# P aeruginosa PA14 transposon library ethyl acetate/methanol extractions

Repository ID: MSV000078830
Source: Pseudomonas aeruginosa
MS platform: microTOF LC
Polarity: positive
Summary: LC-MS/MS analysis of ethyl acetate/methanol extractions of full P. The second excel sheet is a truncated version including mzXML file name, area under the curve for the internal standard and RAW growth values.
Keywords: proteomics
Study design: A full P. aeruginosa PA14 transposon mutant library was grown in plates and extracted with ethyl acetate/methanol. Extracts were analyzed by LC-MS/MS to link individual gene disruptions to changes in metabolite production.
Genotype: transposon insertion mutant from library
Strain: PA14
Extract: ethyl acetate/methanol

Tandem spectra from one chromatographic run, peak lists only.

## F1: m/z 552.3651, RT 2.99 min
5-25%: [70.0624 217.1333 230.1096 245.1344 296.2437 306.2178 322.1870 324.2249 342.2285 361.1690 552.3594]
25-60%: [183.1495 211.1441]
above 60% of base peak: [229.1548]

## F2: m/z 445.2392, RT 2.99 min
5-25%: [70.0638 155.0818 218.1379 226.1559 245.1301 263.1271 347.6816 399.2042 407.7274]
25-60%: [136.0765 217.1311 235.1402 286.1779]
above 60% of base peak: [229.1517]

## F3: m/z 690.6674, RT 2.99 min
5-25%: [110.0709 183.1527 195.1125 211.1444 226.1169 230.1566 245.1144 284.1374 428.2063 439.2970 461.2964]
25-60%: [223.1554 251.1462]
above 60% of base peak: [229.1564]

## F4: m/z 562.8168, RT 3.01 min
25-60%: [195.1114 199.1130 229.1186 292.1663 358.2145 472.2929]
above 60% of base peak: [120.0807 171.1489 217.1316 227.1037 245.1254 342.1813 344.1810 455.2643]

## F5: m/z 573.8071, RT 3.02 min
25-60%: [70.0634 72.0817 187.1133 199.1376 217.1368 344.1843 376.6842 426.7143 475.2423 480.2574 526.2664]
above 60% of base peak: [171.1481 426.2168 474.7450]

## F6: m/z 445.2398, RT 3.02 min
5-25%: [70.0626 72.0815 127.0924 230.1568 263.1402 383.2352 399.2055]
25-60%: [155.0811 245.1290 286.1794]
above 60% of base peak: [136.0780 217.1347 229.1570 235.1405]

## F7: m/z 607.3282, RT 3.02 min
5-25%: [136.0711 213.0917 213.1574 223.1497 229.1500 231.1195 233.1297 252.1337 365.2208 399.1982]
25-60%: [183.1485 185.1638 337.2231]
above 60% of base peak: [230.1110]

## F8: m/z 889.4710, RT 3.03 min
5-25%: [217.1348 230.1528 235.1438 245.1312 252.1366 263.1373 360.1958 384.2316 399.1974 627.3497 628.3544]
25-60%: [229.1549 286.1768]
above 60% of base peak: [383.2279]

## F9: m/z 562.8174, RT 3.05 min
25-60%: [195.1113 199.1133 292.1673 358.2155 427.2703 472.2863]
above 60% of base peak: [120.0807 171.1480 217.1351 227.1031 245.1255 342.1837 344.1833 455.2661]

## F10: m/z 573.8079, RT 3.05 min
5-25%: [199.1425 200.1556 217.1292 227.1004 367.6668 376.6821 425.2057 475.2492 475.7498]
25-60%: [70.0627 426.7227 474.7424]
above 60% of base peak: [171.1479 426.2128]

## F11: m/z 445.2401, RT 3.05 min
5-25%: [70.0642 127.0824 173.1254 263.1376 383.2318 394.2193 394.7050 399.2035]
25-60%: [136.0733 155.0794 217.1351 245.1306 286.1767]
above 60% of base peak: [229.1556]

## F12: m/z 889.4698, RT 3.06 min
below 5%: [230.1576 235.1425 252.1369]
5-25%: [217.1341 245.1252 263.1416 286.1743 360.1950 384.2350 399.2013 627.3511 628.3560]
25-60%: [229.1531]
above 60% of base peak: [383.2274]

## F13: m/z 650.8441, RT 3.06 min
5-25%: [155.0798 183.1486 213.0902 217.1315 245.1230 252.1263 298.1778 300.1941 337.2281 338.2268]
25-60%: [173.1271 201.1230 365.2157]
above 60% of base peak: [230.1141]

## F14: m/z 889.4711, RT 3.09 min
below 5%: [287.1798]
5-25%: [217.1342 230.1551 235.1443 245.1264 263.1362 286.1772 360.1915 384.2305 399.2024 628.3533]
25-60%: [229.1545 627.3536]
above 60% of base peak: [383.2305]

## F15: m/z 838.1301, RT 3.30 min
5-25%: [173.1279 226.1170 246.1183 296.1953 340.1605 342.1813 358.2077 409.2361 453.2426 455.2638 583.3265 584.3263 638.3461]
above 60% of base peak: [245.1135]

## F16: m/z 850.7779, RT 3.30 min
5-25%: [173.1289 174.1312 341.1660 357.1821 400.0037 409.2222 425.2542 436.7349 491.7843 543.3041]
25-60%: [453.2478]
above 60% of base peak: [226.1210 245.1120 340.1642]

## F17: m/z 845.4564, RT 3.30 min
5-25%: [169.1339 226.1160 246.1217 266.1136 308.1887 341.1588 391.2289 426.2422 455.2701 537.3151 638.3594 653.3506]
25-60%: [453.2450]
above 60% of base peak: [245.1152]

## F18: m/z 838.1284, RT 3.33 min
5-25%: [70.0612 226.1177 242.1597 246.1122 247.1099 340.1630 342.1865 355.1649 453.2447 454.2528 455.2652 583.3184 638.3342]
above 60% of base peak: [245.1125]

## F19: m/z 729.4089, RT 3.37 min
5-25%: [308.1939 342.1794 358.2144 455.2621 638.3407]
25-60%: [155.1190 195.1108 199.1018 200.1418 227.1037 229.1209 583.3199 584.3333]
above 60% of base peak: [344.1812]

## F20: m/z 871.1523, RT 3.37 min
5-25%: [197.1279 226.1189 227.1031 229.1170 230.1161 340.1612 342.1805 345.1841 425.2585 453.2430 454.2361 455.2620 583.3218]
above 60% of base peak: [344.1811]

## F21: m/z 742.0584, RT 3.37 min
5-25%: [169.1278 212.1062 247.1086 344.1759 375.1474 475.2453 475.7735 535.3395 579.6532 628.2801 660.3314 666.0632]
25-60%: [183.1414]
above 60% of base peak: [200.1387]

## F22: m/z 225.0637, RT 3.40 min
below 5%: [88.9476 101.0370 101.9598 125.0358 176.9817 181.0790]
5-25%: [152.0470 170.0616 197.0723 208.0577 225.0655]
25-60%: [180.0631 207.0580]
above 60% of base peak: [179.0595]

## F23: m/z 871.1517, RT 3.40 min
5-25%: [197.1299 410.2411 455.2675]
25-60%: [120.0817 199.1092 226.1236 227.1015 229.1192 342.1805 345.1883 583.3232 584.3376]
above 60% of base peak: [340.1593 344.1795]

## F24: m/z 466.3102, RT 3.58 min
5-25%: [185.1231]
25-60%: [157.1003 158.0803 199.1461 209.1339 213.1627 223.1474 225.1662 338.2576 413.2857]
above 60% of base peak: [227.1454 319.2405 337.2518 412.2843]

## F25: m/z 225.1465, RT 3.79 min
5-25%: [105.0744 149.0833 154.0584 155.0648 163.9596 164.1229 168.0742 177.0965 195.1027 196.1084 209.1199]
25-60%: [179.0580 210.1263]
above 60% of base peak: [225.1465]

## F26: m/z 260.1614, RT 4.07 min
5-25%: [133.0551 146.0599 147.0634 159.0668 172.0807 174.0513 176.0664 184.0983 186.0841 189.0697 248.9410]
25-60%: [188.0719 258.1593]
above 60% of base peak: [175.0612]

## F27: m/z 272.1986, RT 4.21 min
below 5%: [142.0622 143.0758 146.0556 158.0613 226.1266]
5-25%: [160.0743 173.0759 185.0797 186.0870]
25-60%: [159.0692 172.0764 184.0770 270.1869]
above 60% of base peak: [272.2022]

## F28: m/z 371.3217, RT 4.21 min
5-25%: [125.0189 138.0791 153.0472 193.2025 219.1648 231.0995 269.2660 284.2442 288.1867 293.1573 324.1559 331.1942 345.2605]
above 60% of base peak: [268.2618]

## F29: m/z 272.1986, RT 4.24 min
below 5%: [100.0716 158.0622 168.0798 173.0799 198.1001 214.1175]
5-25%: [160.0802 172.0737 185.0817 186.0921]
25-60%: [159.0672 184.0750 270.1842]
above 60% of base peak: [272.2020]

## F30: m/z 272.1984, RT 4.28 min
below 5%: [168.0854 175.0536 187.0956 199.0994 225.1026]
5-25%: [160.0713 172.0757 173.0794 184.0763 185.0822 186.0887]
25-60%: [159.0662 270.1845]
above 60% of base peak: [272.2010]

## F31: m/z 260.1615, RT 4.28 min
below 5%: [174.0599 204.0993]
5-25%: [116.0287 130.0651 144.0829 147.0685 148.0734 160.9133 186.0602 188.0674 189.0788 258.1483]
above 60% of base peak: [175.0624 260.1624]

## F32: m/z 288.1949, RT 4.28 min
5-25%: [158.0573 173.0830 175.0536 176.0703 184.0749 186.0788 188.0934 198.0958]
25-60%: [160.0691 162.0560 172.0767 286.1838]
above 60% of base peak: [159.0668 288.1985]

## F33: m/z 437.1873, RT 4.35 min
5-25%: [196.0036 202.1006 211.1433 215.0606 255.7961 285.0725 295.0158 303.1176 344.6570 364.1911 380.1513 391.1432 416.2267]
above 60% of base peak: [437.1915]

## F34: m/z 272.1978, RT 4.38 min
below 5%: [130.0621 158.0555 168.0823 186.0821 188.9996 199.0944]
5-25%: [160.0699 172.0754 173.0823 184.0733 185.0814]
25-60%: [159.0684 270.1849]
above 60% of base peak: [272.2010]

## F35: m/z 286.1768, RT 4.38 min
5-25%: [120.0450 145.0560 158.0602 160.0749 174.0688 175.0604 199.0922 226.1268]
25-60%: [162.0510 172.0777 212.1077]
above 60% of base peak: [159.0670 198.0886 286.1788]

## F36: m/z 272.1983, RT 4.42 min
below 5%: [130.0941 168.0810 173.0827 175.0674 186.0882 190.9942 202.1098]
5-25%: [160.0720 172.0762 185.0824]
25-60%: [159.0679 184.0765 270.1820]
above 60% of base peak: [272.2000]

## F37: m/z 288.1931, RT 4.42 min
5-25%: [147.0667 158.0605 161.0703 172.0759 175.0637 176.0807 184.0725 186.0850 188.0689 270.1839 286.1759]
25-60%: [159.0654 162.0568]
above 60% of base peak: [288.1949]

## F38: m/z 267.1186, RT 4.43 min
5-25%: [82.0705 105.0614 134.0570 134.9737 156.0427 173.0773 182.0975 205.1478 214.0804 263.0546]
25-60%: [168.0825 186.0959]
above 60% of base peak: [184.0751 185.0799]

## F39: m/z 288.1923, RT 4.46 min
5-25%: [116.0494 147.0669 160.0766 161.0768 162.0596 172.0743 175.0629 176.0641 186.0870 233.1542 270.2033 286.1872]
25-60%: [159.0661]
above 60% of base peak: [288.1949]

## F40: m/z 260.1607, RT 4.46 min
5-25%: [130.0579 146.0596 148.0735 174.9863 176.0786 184.0727 186.0512 187.0509 189.0751 202.0919 245.0746 258.1524]
25-60%: [175.0640]
above 60% of base peak: [260.1629]

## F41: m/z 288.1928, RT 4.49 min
below 5%: [146.0559 158.0606 163.0564 173.0812 214.1227 270.1809 286.1853]
5-25%: [160.0678 162.0517 172.0783 175.0612 186.0871]
25-60%: [159.0679]
above 60% of base peak: [288.1971]

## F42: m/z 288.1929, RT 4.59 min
below 5%: [93.0577 130.0650 144.0675]
5-25%: [146.0619 147.0698 159.0646 162.0589 176.0689 177.0241 186.0611 188.0681 286.1878]
25-60%: [175.0626]
above 60% of base peak: [288.1967]

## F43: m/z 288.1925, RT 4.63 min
below 5%: [160.0631 162.0471 187.0560]
5-25%: [146.0594 147.0653 174.0513 177.0664 186.0547 188.0737 189.0683 198.9416]
25-60%: [175.0607 286.1743]
above 60% of base peak: [288.1953]

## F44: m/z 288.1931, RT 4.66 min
below 5%: [129.0565 160.9859 162.0553 239.9919]
5-25%: [135.1144 146.0526 147.0636 176.0681 188.0738 200.0760 286.1849]
25-60%: [175.0634 186.0582]
above 60% of base peak: [288.1967]

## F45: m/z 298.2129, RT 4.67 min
below 5%: [174.0513 200.1031 245.0842 296.2052]
5-25%: [107.0503 154.0663 173.0811 210.0889 215.1262 246.9638 296.2982]
25-60%: [159.0665 172.0755]
above 60% of base peak: [298.2150]

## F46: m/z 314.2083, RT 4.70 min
5-25%: [131.0847 159.0696 162.0554 172.0701 176.0586 185.0857 188.0667 198.0885 207.0420 213.1116 224.1091 240.1401 245.0943]
above 60% of base peak: [314.2091]

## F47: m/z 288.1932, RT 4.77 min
below 5%: [130.0579 146.0611 147.0695 160.0374 189.0720 202.0883 214.0900 249.1912]
5-25%: [176.0674 186.0549 188.0713 286.1853]
25-60%: [175.0622]
above 60% of base peak: [288.1973]

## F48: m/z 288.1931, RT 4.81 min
below 5%: [130.0612 144.0830 146.0607 158.0453 189.0764 197.0674 202.0830]
5-25%: [147.0692 176.0657 186.0557 188.0678 286.1847]
25-60%: [175.0617]
above 60% of base peak: [288.1964]

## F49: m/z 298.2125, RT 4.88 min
5-25%: [173.1027 186.0759 198.0888 202.0921 208.9452 230.9356 235.1098 251.1894 296.2355]
25-60%: [159.0664 171.1042 172.0785]
above 60% of base peak: [184.0793 185.0837]

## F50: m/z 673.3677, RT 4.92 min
5-25%: [211.1263 245.1046 316.1188 317.1287 333.1151 357.1867 382.2640 504.2401 527.3184 527.4282]
25-60%: [381.2602 503.2432]
above 60% of base peak: [315.1043 673.3771]

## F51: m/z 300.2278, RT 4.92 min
below 5%: [198.0849]
5-25%: [158.1841 159.0638 173.0795 185.0812 186.0900 187.0858 225.1220 231.0905]
25-60%: [172.0746 184.0749]
above 60% of base peak: [298.2169 300.2310]

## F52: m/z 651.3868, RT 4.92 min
below 5%: [201.0743 221.0757]
5-25%: [85.0280 111.1136 135.1150 136.1180 171.0653 172.1405 189.1490 239.0906 275.1131 293.1251]
above 60% of base peak: [153.1261 171.1382]

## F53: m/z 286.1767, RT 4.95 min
below 5%: [147.0849 189.0752 265.2717]
5-25%: [146.0622 174.0558 176.0755 187.0605 188.0733 200.0656 202.0898 284.3199]
25-60%: [175.0629 186.0551]
above 60% of base peak: [286.1799]

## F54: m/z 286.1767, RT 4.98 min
5-25%: [115.0558 147.0692 176.0640 187.0549 189.0749 198.1694 200.0701 201.0827 202.0860]
25-60%: [146.0637 175.0628 188.0670 284.3272]
above 60% of base peak: [186.0540]

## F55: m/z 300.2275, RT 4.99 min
5-25%: [160.0660 172.0744 184.0706 185.0818 186.0892 198.0919 245.1244 262.7138 265.2718 280.1652 298.3429]
25-60%: [159.0670 298.2206]
above 60% of base peak: [300.2317]

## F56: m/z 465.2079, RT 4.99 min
25-60%: [193.0966 201.0331 247.1344 351.0414 369.1716 398.2079 403.1712 416.1884 435.1486 463.2699]
above 60% of base peak: [387.2939 401.1724 403.7089 437.1876]

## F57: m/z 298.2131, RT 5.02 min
below 5%: [208.8805 225.0166 258.0750 296.0901]
5-25%: [146.0560 168.0805 172.0775 173.0858 185.0804 186.0877 198.1013]
25-60%: [159.0684 184.0755]
above 60% of base peak: [298.2147]

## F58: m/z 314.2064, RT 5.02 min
5-25%: [147.0591 158.0638 159.0671 170.9957 174.0515 210.1076 214.0806 216.0998 245.1026 246.1034 259.1102]
25-60%: [188.0726 189.0753]
above 60% of base peak: [175.0624]

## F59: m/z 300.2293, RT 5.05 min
below 5%: [130.0649 173.0772 174.0849 175.1631 186.0554 212.1170 233.9378]
5-25%: [160.0721 184.0722 185.0895]
25-60%: [159.0690 172.0750 298.2184]
above 60% of base peak: [300.2311]

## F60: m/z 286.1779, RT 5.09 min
5-25%: [123.0173 146.0585 172.0724 189.0761 194.1163 202.0881 223.1557 260.1472 277.0793]
25-60%: [175.0596 188.0710]
above 60% of base peak: [186.0548 284.3279 286.1785]

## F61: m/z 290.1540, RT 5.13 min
5-25%: [112.1144 120.0381 175.0661 188.0721 202.1008 203.0622 209.1047 245.1110 270.1944 272.1678 274.9827 277.0052 287.1644]
above 60% of base peak: [288.1964]

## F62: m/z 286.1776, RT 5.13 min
5-25%: [109.0845 130.0650 146.0586 149.0522 168.0742 174.0514 176.0618 188.0693 189.0787 200.0631]
25-60%: [175.0629 284.3343]
above 60% of base peak: [186.0535 286.1817]

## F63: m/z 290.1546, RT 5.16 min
below 5%: [174.0515]
5-25%: [128.9842 132.9671 161.0508 162.0554 175.0610 189.0437 201.1235 203.0717 207.0513 231.1001 245.1024 287.1862]
above 60% of base peak: [288.1965]

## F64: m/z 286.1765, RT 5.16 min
5-25%: [113.0206 145.0409 147.0656 165.0880 174.0515 176.0756 184.0813 188.0722 189.0758 201.0868 216.0998]
25-60%: [175.0626]
above 60% of base peak: [186.0581 284.3316]

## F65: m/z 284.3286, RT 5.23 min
below 5%: [95.0855 123.1235 143.9987 167.0841 175.0620 176.0501 190.8886 198.0796 200.0852 201.0782 205.0657]
5-25%: [186.0561 188.0684]
above 60% of base peak: [284.3315]

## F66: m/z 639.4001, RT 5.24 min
5-25%: [120.0381 156.0746 201.0963 261.1147 313.1653 335.1541 369.1714 373.1747 448.4947 481.1833 497.3893 498.3746 533.3505]
above 60% of base peak: [639.4082]

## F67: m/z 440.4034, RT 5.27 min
5-25%: [85.0594 102.0903 185.0162 224.9494 284.2628 286.1929 300.2826 341.3188 342.3120 379.3192 415.1871 438.3606]
25-60%: [283.2661]
above 60% of base peak: [340.3193]

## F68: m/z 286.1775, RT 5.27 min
5-25%: [147.0613 184.0682 185.1290 187.0747 189.0838 198.0884 244.1708 249.1422 255.1441 268.1550]
25-60%: [175.0634 186.0554 188.0654]
above 60% of base peak: [284.3289]

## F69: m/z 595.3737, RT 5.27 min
5-25%: [95.0419 126.0617 171.0705 199.0944 243.0229 258.1360 293.1576 301.1461 303.2175 307.0142 313.1989 330.0239 337.1487]
above 60% of base peak: [595.3811]

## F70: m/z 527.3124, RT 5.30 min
5-25%: [169.0460 187.0541 221.1023 227.0918 245.0351 263.0439 287.1156 382.2658 409.1738 433.2509]
25-60%: [211.1305]
above 60% of base peak: [357.1867 381.2584 527.3182]

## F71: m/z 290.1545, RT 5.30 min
5-25%: [84.0747 120.0869 176.0754 188.0719 191.0117 203.0555 205.0929 208.0704 217.1409 221.1037 245.1011 263.1225]
25-60%: [175.0639]
above 60% of base peak: [288.1942]

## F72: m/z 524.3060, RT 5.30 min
5-25%: [171.1326 203.0225 209.0830 219.0140 227.0903 245.0326 245.1041 263.0441 269.1057 305.1288 355.2300]
above 60% of base peak: [211.1323 357.1906 381.2629]

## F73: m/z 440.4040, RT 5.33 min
5-25%: [85.0622 102.0913 183.1570 184.1716 247.1944 291.2276 300.2896 341.3270 408.9510 416.1752 420.9481]
25-60%: [283.2621 440.4055]
above 60% of base peak: [340.3218]

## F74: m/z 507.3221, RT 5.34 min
5-25%: [97.0597 142.0624 171.1347 223.9755 264.0688 278.1523 294.0316 415.1888 433.1892 451.1993 453.2182 475.3010]
25-60%: [153.1263]
above 60% of base peak: [507.3269]

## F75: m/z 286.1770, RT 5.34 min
5-25%: [130.0651 147.0745 172.0725 176.0755 183.0708 188.0711 198.0900 202.0925 205.0931]
25-60%: [184.0789 189.0787]
above 60% of base peak: [175.0637 186.0540 284.3303]

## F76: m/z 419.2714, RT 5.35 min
below 5%: [217.0284 283.2615 297.2758 301.0020 307.0257 343.1680 345.1309 351.9854 400.2455]
5-25%: [289.0058 293.1304]
above 60% of base peak: [419.2777]

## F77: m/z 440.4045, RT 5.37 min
below 5%: [102.0968 124.1156 183.1483 239.2321 326.2944 330.1398 367.3731 430.9852]
5-25%: [284.2683 300.2911 440.4092]
25-60%: [283.2654 341.3232]
above 60% of base peak: [340.3236]

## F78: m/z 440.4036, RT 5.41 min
below 5%: [226.1578]
5-25%: [85.0594 102.0903 183.1137 184.1416 284.2657 300.2895 341.3197 342.3151 366.3328 437.2269 440.4034]
25-60%: [283.2614]
above 60% of base peak: [340.3199]

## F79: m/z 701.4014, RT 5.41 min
5-25%: [86.0262 89.0497 149.0599 152.0632 171.1371 187.0593 211.1333 257.1334 410.2963 503.2523]
25-60%: [316.1076 555.3450]
above 60% of base peak: [315.1050 409.2866]

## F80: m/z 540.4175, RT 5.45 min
5-25%: [84.0807 102.0905 123.1165 241.1465 308.9274 311.9597 330.9745 341.3221 365.7991 423.3973 424.4735 540.4250]
25-60%: [283.2641]
above 60% of base peak: [340.3195]

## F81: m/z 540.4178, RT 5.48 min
5-25%: [95.0109 102.0891 128.1025 229.1370 284.2632 341.3249 357.1944 366.3432 371.2071 423.3970 452.4856 485.7662]
25-60%: [283.2609]
above 60% of base peak: [340.3232]

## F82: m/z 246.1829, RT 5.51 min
below 5%: [143.9985 148.1042 214.1269 215.1741 217.1502 236.0386 244.1769]
5-25%: [175.1040 216.1513 231.1632 232.1638 233.1585]
above 60% of base peak: [230.1536 246.1842]

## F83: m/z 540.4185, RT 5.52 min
5-25%: [102.0903 123.1163 154.9695 234.1133 281.7479 330.9972 342.1175 357.1920 431.0908 451.4959 474.9669]
25-60%: [283.2639 341.3287]
above 60% of base peak: [340.3209]

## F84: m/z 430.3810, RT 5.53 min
5-25%: [83.0666 85.1064 109.0977 169.0174 188.0719 214.9391 241.8715 254.1574 259.1200 312.2949 319.1149 324.3283 386.8418]
above 60% of base peak: [311.2946]

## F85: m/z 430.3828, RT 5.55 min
below 5%: [162.9407 193.2025]
5-25%: [84.9595 111.1108 130.1593 169.1085 186.0231 187.0330 215.1072 289.1115 325.3046 428.3422]
25-60%: [312.2976]
above 60% of base peak: [311.2939]

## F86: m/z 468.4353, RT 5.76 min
below 5%: [186.1017 412.3760]
5-25%: [102.0889 123.1164 197.1477 225.0835 310.3181 312.3002 328.3206 361.1689 369.3475 468.4400]
25-60%: [311.2933]
above 60% of base peak: [368.3484]

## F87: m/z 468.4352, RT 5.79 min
5-25%: [102.0916 123.1164 149.1301 173.1109 214.0898 245.1742 312.2930 328.3211 353.1822 369.3520 370.3575 468.4402]
25-60%: [311.2958]
above 60% of base peak: [368.3509]

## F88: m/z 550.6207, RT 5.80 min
5-25%: [150.1281 153.1311 171.1373 177.0156 183.9947 203.0171 263.1167 267.1645 281.1795 295.1803 296.3313 316.0823 407.2640]
above 60% of base peak: [550.6261]

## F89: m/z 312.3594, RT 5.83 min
below 5%: [120.0380 159.0647 175.0586 245.0951 285.2016 298.0782]
above 60% of base peak: [312.3627]

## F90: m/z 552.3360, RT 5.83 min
5-25%: [123.1163 171.0037 171.1352 172.0723 181.1524 211.1303 239.1640 255.1339 283.2594 494.4441]
25-60%: [340.3196 357.1893 409.2931]
above 60% of base peak: [550.6238]

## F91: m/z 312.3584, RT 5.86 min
below 5%: [120.0451 146.0530 161.0993 176.0755 188.0721 189.0994 199.0586 217.1317 236.0291 256.3064 296.3565 303.1796 305.1856]
above 60% of base peak: [312.3611]
